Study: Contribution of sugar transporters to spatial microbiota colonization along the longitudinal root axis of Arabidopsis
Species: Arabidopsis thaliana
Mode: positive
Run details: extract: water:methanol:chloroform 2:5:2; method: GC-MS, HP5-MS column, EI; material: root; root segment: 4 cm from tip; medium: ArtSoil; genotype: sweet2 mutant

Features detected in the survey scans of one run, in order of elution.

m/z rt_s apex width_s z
229.2 631 8.9e3 2 1
117.0 631 7.0e3 2 -
132.0 631 3.3e3 2 -
218.1 632 5.2e3 2 1
142.0 632 3.5e3 2 -
70.0 634 2.3e3 2 -
224.0 634 1.0e4 2 1
337.1 634 4.1e3 1 1
171.0 634 2.2e3 2 -
82.0 634 2.2e3 2 -
283.1 634 7.0e3 2 1
352.1 634 2.5e3 2 1
129.1 635 6.8e3 2 -
157.1 635 4.6e3 2 1
252.0 636 2.0e3 2 -
128.1 636 6.1e3 2 -
115.0 636 3.0e3 2 -
141.0 636 2.5e3 2 -
100.0 636 2.3e3 2 -
209.0 636 2.0e3 2 1
243.1 636 3.2e3 1 -
146.1 638 3.6e3 2 -
187.1 638 3.4e3 2 -
350.1 638 4.5e3 1 1
144.0 639 2.2e3 2 -
142.0 640 2.4e3 2 -
255.0 643 7.1e3 2 1
70.0 643 3.4e3 2 -
110.0 643 2.4e3 2 -
299.0 644 3.2e3 2 1
211.0 644 3.1e3 1 1
269.0 644 2.6e3 1 -
281.0 644 2.5e3 4 -
172.0 646 3.9e3 2 -
191.0 646 2.9e3 2 -
103.0 646 6.0e3 2 -
173.0 646 4.0e3 2 -
139.0 647 5.1e3 2 -
229.1 647 4.3e3 2 -
133.0 647 3.9e3 3 -
211.0 647 4.3e3 1 1
179.0 648 3.9e3 2 1
142.0 649 6.0e3 2 -
206.1 649 5.1e3 2 -
283.1 649 3.4e3 2 -
337.1 649 2.5e3 2 1
352.1 649 2.0e3 2 -
243.0 650 3.0e3 2 1
100.0 650 4.7e3 2 -
103.0 652 5.2e3 2 -
172.0 652 2.7e3 2 -
262.1 653 4.3e3 2 -
173.0 653 3.8e3 2 1
310.9 653 2.3e3 2 -
383.0 654 1.1e4 2 1
385.0 654 8.5e3 2 1
248.9 654 5.4e3 2 -
251.0 654 4.4e3 2 -
267.0 654 4.2e3 2 -
205.0 654 4.2e3 2 -
285.0 654 3.3e3 2 1
330.9 654 2.1e3 2 1
87.0 654 2.1e3 2 -
207.0 654 1.4e4 2 1
325.0 654 1.3e4 2 1
487.1 654 3.1e3 2 1
193.0 654 3.1e3 4 -
145.0 654 2.8e3 4 -
253.0 654 2.5e3 3 -
294.9 654 2.2e3 2 -
296.9 654 2.0e3 2 -
271.1 654 7.2e3 1 1
98.0 654 4.5e3 2 -
200.0 654 2.4e3 2 -
85.0 655 3.3e3 4 -
99.0 655 2.7e3 2 -
70.0 655 2.6e3 3 -
71.1 655 3.9e3 3 -
204.0 655 2.5e3 2 -
115.0 655 2.3e3 2 -
175.0 655 1.9e4 2 1
101.0 655 1.5e4 2 -
263.1 655 1.0e4 2 1
203.0 655 2.6e3 2 -
132.0 655 2.1e3 5 -
335.1 656 1.9e4 2 1
307.1 656 1.5e4 2 1
265.1 656 1.5e4 2 1
217.1 656 1.3e4 2 1
117.0 656 1.2e4 2 1
171.0 656 1.1e4 2 1
131.0 656 1.0e4 5 -
306.1 656 7.6e3 2 -
319.1 656 7.1e3 2 1
72.1 656 6.7e3 2 -
143.0 656 6.4e3 2 -
192.1 656 5.9e3 2 -
163.0 656 3.5e3 2 1
135.0 656 3.4e3 2 -
102.0 656 2.5e3 2 -
305.1 656 4.4e3 2 -
116.0 656 2.8e3 2 -
84.0 657 2.2e3 2 -
129.0 657 3.5e3 5 -
243.0 658 2.2e3 2 -
81.0 659 2.2e3 3 -
97.1 660 5.2e3 4 -
99.1 660 4.5e3 4 -
123.1 660 2.8e3 3 -
109.1 660 2.4e3 2 -
175.1 661 3.6e3 2 -
174.1 661 1.6e4 4 -
146.0 661 3.6e3 3 -
103.0 661 7.4e3 2 1
161.1 662 6.8e3 2 1
86.0 662 2.4e3 3 -
67.0 662 2.2e3 4 -
243.1 662 1.8e4 2 1
116.0 662 1.7e4 2 -
115.1 662 1.4e4 2 -
100.0 662 1.3e4 2 -
128.0 662 8.7e3 2 -
101.0 662 6.1e3 2 -
172.0 662 3.8e3 2 -
88.0 662 2.6e3 2 -
201.1 662 2.4e3 2 -
111.0 662 8.7e3 2 -
159.0 662 3.0e3 1 -
185.0 662 2.3e3 2 -
143.0 662 2.2e3 2 -
141.0 662 5.4e3 2 -
275.1 662 3.8e3 2 1
129.0 662 3.7e3 2 -
83.0 662 2.8e3 3 -
227.1 663 2.0e3 4 -
355.0 664 2.6e3 2 1
222.0 664 2.5e3 2 -
221.0 664 7.9e3 2 -
341.0 664 3.7e3 2 -
154.1 666 2.0e3 2 -
172.0 666 2.4e3 2 -
115.0 666 2.8e3 2 -
110.0 666 2.4e3 3 -
67.0 666 2.0e3 2 -
213.1 667 1.9e4 2 1
125.1 667 1.8e4 2 -
111.1 667 1.6e4 2 1
127.0 667 1.5e4 2 1
217.1 667 1.2e4 2 -
109.1 667 9.7e3 2 -
113.1 667 6.5e3 2 -
72.1 667 6.3e3 2 -
70.0 667 4.6e3 2 -
71.0 667 4.2e3 2 -
87.1 667 4.1e3 2 -
126.0 667 3.4e3 3 -
185.0 667 2.9e3 2 -
61.0 667 2.8e3 2 -
81.0 667 2.6e3 2 -
101.0 667 2.5e3 2 -
231.1 667 1.9e4 2 1
129.0 667 1.3e4 2 -
229.1 667 1.1e4 2 1
96.1 667 7.7e3 2 -
132.0 667 6.7e3 2 -
201.1 667 6.6e3 2 1
121.0 667 5.8e3 2 1
173.0 667 5.4e3 2 -
95.1 667 5.0e3 2 -
116.0 667 3.8e3 2 -
218.1 667 3.5e3 2 -
137.0 667 3.3e3 2 -
93.0 667 2.4e3 2 -
82.1 667 2.3e3 2 -
227.1 667 2.1e3 2 -
171.0 667 2.4e3 2 -
191.0 668 8.6e3 2 1
142.0 669 3.5e3 2 -
174.1 669 8.5e3 2 1
268.0 669 2.3e3 2 -
267.0 669 4.2e3 2 -
349.1 670 2.6e3 2 1
369.1 670 2.5e3 2 1
217.1 670 4.5e3 2 -
205.1 670 2.3e3 2 -
355.0 671 2.1e3 2 -
221.0 671 5.2e3 2 -
341.0 671 2.4e3 3 -
114.0 672 2.8e3 5 -
128.1 674 1.8e4 2 -
250.1 674 3.0e3 2 1
208.0 674 2.1e3 3 -
293.1 674 5.1e3 2 -
129.0 674 4.4e3 4 -
348.1 674 3.1e3 1 -
221.1 674 4.2e3 2 -
160.0 674 3.5e3 2 -
135.0 674 2.4e3 5 -
142.0 675 6.9e3 2 -
190.1 675 5.2e3 2 -
